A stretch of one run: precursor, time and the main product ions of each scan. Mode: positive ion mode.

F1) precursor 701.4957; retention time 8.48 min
99.082:1 310.289:1 337.115:1 365.144:2 698.458:2 699.396:2 699.517:2 699.911:1 701.495:100

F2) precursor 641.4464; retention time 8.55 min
117.092:1 175.136:1 233.180:1 305.168:1 313.209:1 389.258:1 447.304:1 505.351:1 638.417:1 639.401:1 639.473:1 639.908:1 641.447:100

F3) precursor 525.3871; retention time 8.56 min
522.610:5 523.366:12 523.609:3 525.387:100

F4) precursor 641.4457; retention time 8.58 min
117.092:1 157.097:1 157.126:1 175.137:1 186.129:1 305.167:1 313.207:1 331.218:1 389.254:1 447.305:2 505.344:1 563.386:1 638.417:1 639.399:2 641.447:100

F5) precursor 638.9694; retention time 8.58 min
115.080:54 117.093:96 157.105:33 175.138:90 186.126:45 215.149:26 233.184:35 309.287:96 310.288:37 313.206:41 331.214:50 389.259:100 447.308:71 448.308:30 505.348:97 563.389:49 621.445:45 635.430:35 637.394:52

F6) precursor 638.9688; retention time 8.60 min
117.091:76 175.136:81 233.181:40 255.167:45 291.226:31 305.163:30 309.286:54 310.294:29 311.299:33 313.207:35 331.215:36 389.258:74 447.299:100 505.341:84 506.348:30 563.392:60 622.436:34 635.452:49 637.445:59

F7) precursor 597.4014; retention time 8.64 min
157.122:4 163.079:4 259.038:4 261.139:7 574.395:13 595.367:7 597.403:100

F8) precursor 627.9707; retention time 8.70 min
115.076:100 116.080:14 117.093:14 156.100:14 175.136:21 233.176:10 311.189:13 313.204:13 329.202:17 369.234:19 387.243:33 389.262:14 427.271:8 429.305:9 445.289:28 447.302:23 503.334:13 505.345:15 563.383:9 621.434:13 625.052:13 626.421:32

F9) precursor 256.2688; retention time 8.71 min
70.065:8 84.083:14 115.965:8 133.980:7 210.225:5 233.905:5 238.256:20 256.269:100

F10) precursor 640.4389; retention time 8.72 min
115.078:3 445.288:2 447.300:2 563.385:2 590.392:2 637.366:2 637.434:3 637.512:3 638.412:2 640.439:100

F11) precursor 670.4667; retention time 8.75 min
117.090:1 157.125:1 175.137:1 186.131:1 233.182:1 365.144:1 371.250:1 389.264:1 447.302:1 448.301:1 505.356:1 563.389:1 621.427:1 667.084:1 667.414:2 667.524:3 668.411:1 668.466:1 668.522:1 670.468:100

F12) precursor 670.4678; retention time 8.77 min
117.091:1 175.138:1 233.180:1 389.263:1 447.299:1 505.341:1 563.382:1 621.438:1 667.435:1 667.517:1 668.405:1 668.524:1 670.469:100

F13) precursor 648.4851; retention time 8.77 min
59.051:1 79.066:1 87.045:4 99.081:4 101.097:1 108.088:10 115.077:5 117.094:9 137.108:4 157.124:5 175.136:8 176.135:1 233.181:4 309.241:1 337.112:100 338.116:13 367.275:1 645.423:1 645.503:3 646.503:2

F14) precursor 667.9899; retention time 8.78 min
117.093:71 157.117:41 175.135:75 186.127:28 233.182:44 313.219:23 331.219:22 371.241:24 389.258:52 390.262:22 445.321:22 447.299:66 448.308:19 505.341:61 506.351:23 563.389:50 621.424:36 664.425:20 664.476:33 665.366:20 665.455:100 666.456:48

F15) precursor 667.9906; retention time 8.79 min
115.078:17 117.092:54 157.104:16 175.135:57 186.129:19 233.180:19 291.222:17 331.216:26 371.247:24 389.258:54 445.319:46 446.327:17 447.303:90 505.346:47 506.352:23 563.387:51 619.412:18 621.427:33 664.472:21 665.448:100 665.511:37 666.450:32

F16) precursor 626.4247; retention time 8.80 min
87.045:2 115.076:3 393.983:2 447.305:2 477.001:2 478.001:2 479.000:2 540.018:4 541.022:7 542.028:2 559.026:6 560.026:2 603.412:5 603.919:2 622.039:3 623.044:100 623.389:3 623.441:2 623.485:2 624.047:29 624.392:2 626.422:95

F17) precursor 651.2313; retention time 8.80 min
59.050:1 87.046:3 99.082:4 108.087:6 115.077:6 117.093:11 137.108:4 157.126:6 158.127:1 166.129:1 175.137:9 233.177:3 278.996:4 297.010:1 335.056:1 337.113:100 338.116:22 339.116:2 648.442:1 648.938:1 649.457:1

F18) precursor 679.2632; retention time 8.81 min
174.074:2 232.114:1 321.070:1 337.112:46 338.118:12 365.144:100 366.147:27 367.145:2 676.407:1 676.449:1 676.528:1 676.939:1 677.443:5

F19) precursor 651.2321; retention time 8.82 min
59.052:2 87.046:3 99.083:3 108.087:6 115.076:4 117.093:11 137.109:2 157.125:3 175.137:6 207.006:1 233.180:3 278.997:3 291.221:1 337.112:100 338.116:18 339.118:3 648.424:1 649.449:1

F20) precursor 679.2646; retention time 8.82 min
203.096:1 232.121:1 243.108:2 337.112:43 338.116:9 365.144:100 366.084:1 366.148:19 367.149:3 675.974:1 676.468:1 677.452:4

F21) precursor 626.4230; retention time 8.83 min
87.046:2 393.979:2 394.979:2 416.978:1 447.308:1 476.996:1 478.001:3 479.000:3 540.021:2 541.018:11 542.020:2 559.033:4 603.416:3 603.922:3 604.934:1 622.041:6 623.042:100 623.391:3 623.499:2 624.044:27 624.364:1 626.423:60

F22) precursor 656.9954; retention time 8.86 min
81.032:15 99.082:17 115.078:100 117.093:64 157.107:14 175.135:34 233.180:16 255.163:16 311.192:17 313.207:18 331.214:25 371.249:21 387.248:33 389.254:38 445.290:32 447.302:59 503.327:15 505.342:39 561.370:14 563.387:32 621.431:39 655.436:17

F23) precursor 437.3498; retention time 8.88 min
95.086:1 107.087:1 123.120:2 135.086:1 135.117:2 137.139:1 149.097:2 149.135:1 161.137:1 173.136:1 187.149:1 189.167:2 213.132:1 215.188:1 217.163:1 233.197:2 235.175:3 269.234:1 287.243:2 419.344:5 423.366:2 437.350:100

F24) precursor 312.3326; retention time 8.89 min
88.076:7 105.036:30 106.037:5 116.973:9 118.969:7 135.080:12 139.993:7 149.062:100 150.067:9 159.116:8 217.162:6 232.189:6 312.333:93

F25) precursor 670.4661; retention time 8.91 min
169.016:1 185.121:1 186.128:1 187.028:1 197.011:2 215.025:3 253.082:1 387.242:1 407.209:1 445.288:1 447.303:1 505.352:1 563.397:1 621.429:1 667.102:1 667.415:5 667.524:1 667.962:2 668.427:3 668.528:1 668.951:2 670.466:100

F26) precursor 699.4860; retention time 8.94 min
117.093:2 175.137:1 186.127:2 233.177:1 311.300:1 331.216:1 337.111:2 365.138:1 371.249:1 389.262:1 447.301:1 459.333:1 505.338:1 563.389:1 621.403:1 679.469:1 696.436:1 697.478:2 699.487:100

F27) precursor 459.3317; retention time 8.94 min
135.123:5 137.135:5 149.060:6 215.184:4 243.218:4 411.365:8 412.382:5 439.362:13 457.312:7 457.348:7 459.331:100

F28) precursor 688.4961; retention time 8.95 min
115.077:27 117.092:100 157.108:15 175.136:58 186.127:34 233.179:33 313.206:47 331.217:47 371.248:22 389.259:64 429.295:18 447.298:86 448.301:24 497.280:15 503.328:16 505.343:74 506.345:23 563.384:62 621.429:39 679.473:46 680.468:20 686.466:16

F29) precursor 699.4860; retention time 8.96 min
117.092:2 157.105:1 175.136:1 186.127:1 233.179:1 311.302:1 371.250:1 389.253:2 447.302:1 459.330:1 505.341:1 563.382:2 621.425:1 679.479:1 696.458:1 699.488:100

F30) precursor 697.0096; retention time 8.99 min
117.092:100 157.108:26 157.123:27 175.134:58 186.128:34 215.150:25 233.182:30 255.158:21 313.206:24 331.223:22 371.252:25 389.259:76 447.301:75 448.310:20 505.334:37 506.347:31 563.387:60 621.431:39 679.476:25 693.465:27 695.460:44 695.499:44

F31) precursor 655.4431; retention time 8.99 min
87.045:2 115.075:3 233.180:1 305.167:1 311.299:1 337.111:32 338.113:35 339.119:9 387.238:2 417.253:1 445.285:1 447.307:1 505.343:2 563.388:1 603.914:1 632.444:3 632.939:3 652.423:2 652.735:1 653.401:2 653.466:2 655.443:100

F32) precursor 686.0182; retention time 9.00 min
99.080:18 115.077:32 117.092:81 157.105:16 157.126:27 175.137:60 186.128:21 233.178:30 313.205:33 331.216:33 371.248:20 389.258:80 447.302:100 448.306:22 487.333:22 505.342:81 506.349:17 563.386:52 564.389:19 621.430:51 622.426:16 679.473:42

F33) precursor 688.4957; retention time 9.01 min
115.077:30 117.092:88 157.106:34 157.124:25 175.136:73 186.127:23 233.179:39 255.159:18 313.203:49 331.216:34 371.247:29 389.257:79 390.261:22 447.300:100 448.303:24 505.343:76 506.345:28 561.368:20 563.385:65 621.427:57 679.469:43 680.478:22

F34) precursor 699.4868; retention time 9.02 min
117.093:2 175.136:1 186.127:1 331.214:1 337.109:1 371.252:1 384.332:1 389.261:1 447.301:1 448.303:1 505.341:1 563.383:1 621.428:1 679.468:1 699.486:100

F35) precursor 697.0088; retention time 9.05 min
99.081:7 115.078:11 117.094:10 131.085:8 175.136:9 233.177:6 313.207:6 337.112:5 355.307:8 384.333:100 385.337:12 389.258:10 401.360:41 402.355:6 447.300:19 448.309:5 505.341:12 563.387:13 621.427:12 665.611:34 679.469:8 695.473:8

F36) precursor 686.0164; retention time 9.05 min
115.077:100 117.092:77 157.105:31 157.125:23 175.135:40 233.178:31 313.206:23 329.199:20 331.215:29 387.243:40 389.258:82 445.283:33 447.299:82 448.304:20 503.325:22 505.340:75 506.347:23 561.370:18 563.385:48 564.394:18 621.427:46 679.472:48

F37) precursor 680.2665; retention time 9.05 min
87.045:6 99.082:4 108.087:6 115.077:7 117.093:9 118.097:1 137.109:2 157.124:4 159.068:1 175.136:9 176.138:1 233.180:4 337.110:43 338.112:9 339.121:1 365.143:100 366.147:19 367.149:4 425.323:1 677.455:10 677.956:10 678.462:3

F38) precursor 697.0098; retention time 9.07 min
115.076:14 117.094:7 131.088:12 175.136:10 186.124:6 355.309:7 384.332:100 385.334:7 387.234:6 389.254:16 401.359:43 402.361:6 447.299:18 448.310:7 503.323:6 505.341:10 563.393:7 564.389:7 621.425:8 665.610:24 679.468:10 695.483:9

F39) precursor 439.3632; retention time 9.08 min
95.088:3 109.104:4 121.102:3 123.119:3 135.119:6 137.133:4 147.118:5 149.102:6 163.115:5 175.150:6 177.131:4 187.154:3 189.165:3 191.179:3 233.160:4 234.165:3 287.246:6 288.246:4 301.227:5 421.359:4 437.351:4 439.365:100

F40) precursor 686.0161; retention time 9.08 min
115.077:100 117.092:49 175.136:46 185.118:19 233.180:18 311.188:19 313.202:19 329.198:24 369.235:16 387.243:42 389.255:50 445.285:33 447.300:57 503.329:26 505.341:39 561.369:18 563.381:35 619.406:16 621.430:24 646.643:30 679.470:19 684.463:35

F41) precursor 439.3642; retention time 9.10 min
93.067:4 97.103:5 121.101:8 133.100:5 135.118:7 149.097:5 165.129:5 233.195:7 287.241:6 301.222:6 421.351:7 439.363:100

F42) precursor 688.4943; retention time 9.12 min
115.076:55 117.094:11 157.102:8 157.126:9 175.135:16 311.188:11 313.203:11 329.200:11 387.241:14 389.254:19 445.283:22 447.298:18 503.326:16 505.341:15 563.387:17 619.408:12 621.425:14 679.472:11 684.966:100 685.465:88 685.967:27 686.464:9

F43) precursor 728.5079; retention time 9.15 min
117.093:2 157.105:1 175.137:2 186.124:1 233.179:1 331.215:1 389.258:2 447.301:1 448.305:1 505.344:1 506.346:1 563.385:1 621.426:2 679.470:1 724.976:3 725.499:6 725.609:1 725.839:5 725.991:1 726.173:4 726.503:2 728.508:100

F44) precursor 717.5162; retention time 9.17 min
99.082:19 117.092:96 157.106:26 157.125:21 175.137:54 186.129:23 233.178:44 255.163:20 313.203:37 331.215:35 371.247:21 389.257:93 447.299:100 448.303:24 505.343:86 506.349:24 563.381:65 564.391:22 621.429:52 622.430:22 679.467:45 680.473:24

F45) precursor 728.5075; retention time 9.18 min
117.092:1 157.107:1 175.134:1 186.127:1 233.179:1 331.214:1 389.257:1 447.300:2 505.344:1 563.387:1 621.427:1 679.468:1 680.477:1 724.976:1 725.497:3 725.838:3 726.178:2 726.510:1 728.508:100

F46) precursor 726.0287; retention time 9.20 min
99.082:26 115.076:33 117.092:100 157.106:58 175.134:62 186.127:61 215.148:36 233.178:39 331.218:27 337.111:33 389.259:77 447.300:83 505.341:76 506.348:39 563.385:82 564.385:31 621.429:37 679.477:52 723.398:93 723.614:31 724.414:33 724.473:87

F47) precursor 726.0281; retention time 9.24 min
115.077:40 117.092:44 157.111:30 175.135:37 186.130:18 233.180:20 337.111:100 338.113:26 387.238:20 389.255:56 447.301:72 487.334:19 505.344:48 563.388:50 564.388:21 621.425:35 622.431:18 679.468:48 723.404:43 723.626:23 724.401:26 724.472:33

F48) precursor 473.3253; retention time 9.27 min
173.039:2 249.073:14 250.079:2 251.050:5 305.135:61 306.137:11 307.116:3 361.199:100 362.150:2 362.204:19 363.181:5 417.261:17 418.265:4 471.353:2 473.330:3

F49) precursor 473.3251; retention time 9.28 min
147.118:4 249.071:20 305.135:57 306.139:17 307.110:6 337.114:4 361.198:100 362.204:27 363.195:3 417.263:23 418.261:7 471.330:4 471.371:4

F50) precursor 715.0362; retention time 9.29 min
115.077:35 117.091:19 157.109:7 173.120:7 175.135:20 233.179:8 311.188:7 329.200:7 331.213:8 387.241:17 389.257:21 445.282:15 447.302:23 448.304:8 503.326:12 505.346:22 506.344:8 561.370:12 563.384:18 621.424:18 679.471:12 713.485:100

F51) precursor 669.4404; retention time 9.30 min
101.060:6 133.087:4 365.148:5 646.434:11 646.938:10 665.936:4 666.440:11 667.412:19 667.479:4 669.439:100

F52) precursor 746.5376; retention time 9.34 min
99.080:23 115.076:19 117.093:100 157.109:25 157.123:38 175.136:65 186.127:32 233.179:41 313.202:29 331.212:28 389.257:63 447.299:71 448.307:26 505.344:89 506.352:24 563.383:70 564.389:19 621.424:42 622.432:19 679.469:63 680.473:20 737.514:35

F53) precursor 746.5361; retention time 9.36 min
99.082:18 115.077:18 117.092:69 157.107:23 157.123:21 175.135:52 186.126:24 233.179:33 313.204:30 331.213:34 371.246:18 389.256:87 447.300:100 448.303:25 505.341:75 506.344:22 563.383:63 564.388:21 621.426:59 622.428:20 679.467:48 737.512:31

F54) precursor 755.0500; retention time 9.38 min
99.081:29 117.093:80 157.107:57 175.137:77 186.127:72 215.151:31 233.177:38 244.168:23 313.205:29 331.213:32 389.256:100 447.298:86 448.300:34 505.341:60 506.347:34 563.385:60 621.424:64 679.469:56 680.467:30 737.512:33 738.511:38 753.498:62

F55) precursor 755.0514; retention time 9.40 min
115.079:28 117.092:87 157.110:25 175.134:65 186.126:54 215.149:32 233.181:35 313.204:34 331.214:42 389.258:100 447.298:95 448.301:21 505.341:70 506.344:31 563.381:78 564.387:28 621.422:69 622.422:25 679.465:68 680.470:28 737.511:53 753.502:54

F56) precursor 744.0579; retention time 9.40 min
115.076:32 117.092:75 157.107:26 157.122:24 175.136:63 186.127:25 233.178:43 313.204:33 331.214:34 387.240:20 389.257:82 445.285:20 447.299:100 448.299:24 505.341:86 561.370:20 563.385:77 564.385:20 621.427:70 679.471:61 680.470:22 737.512:47

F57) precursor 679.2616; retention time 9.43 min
175.135:1 337.110:52 338.113:10 339.118:1 365.059:1 365.141:100 366.145:27 367.144:4 368.151:1 381.388:2 645.642:1 646.651:1 676.443:2 676.944:2 677.410:2 677.468:6 677.537:1

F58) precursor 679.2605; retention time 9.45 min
87.046:2 108.084:1 115.079:1 117.092:2 157.127:1 175.136:2 243.105:2 337.109:47 338.113:8 365.063:2 365.142:100 366.145:25 367.145:4 381.402:2 645.640:1 676.448:2 676.957:2 677.467:6

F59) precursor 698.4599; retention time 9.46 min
87.045:5 115.075:4 175.136:4 337.112:4 355.294:3 384.331:10 561.372:3 665.612:4 675.440:6 675.962:7 695.426:4 698.458:100

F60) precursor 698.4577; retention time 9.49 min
101.057:4 157.125:5 337.106:6 384.332:14 401.360:10 665.609:5 675.451:5 695.552:4 698.457:100

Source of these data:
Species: Homo sapiens
Instrument: maXis
Study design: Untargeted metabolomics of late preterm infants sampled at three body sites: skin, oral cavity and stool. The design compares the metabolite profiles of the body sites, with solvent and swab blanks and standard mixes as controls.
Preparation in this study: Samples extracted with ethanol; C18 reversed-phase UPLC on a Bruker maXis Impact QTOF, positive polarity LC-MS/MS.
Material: skin swab
Clinical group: healthy late preterm infant
Method: C18 RP-UPLC maXis Impact positive mode
MassIVE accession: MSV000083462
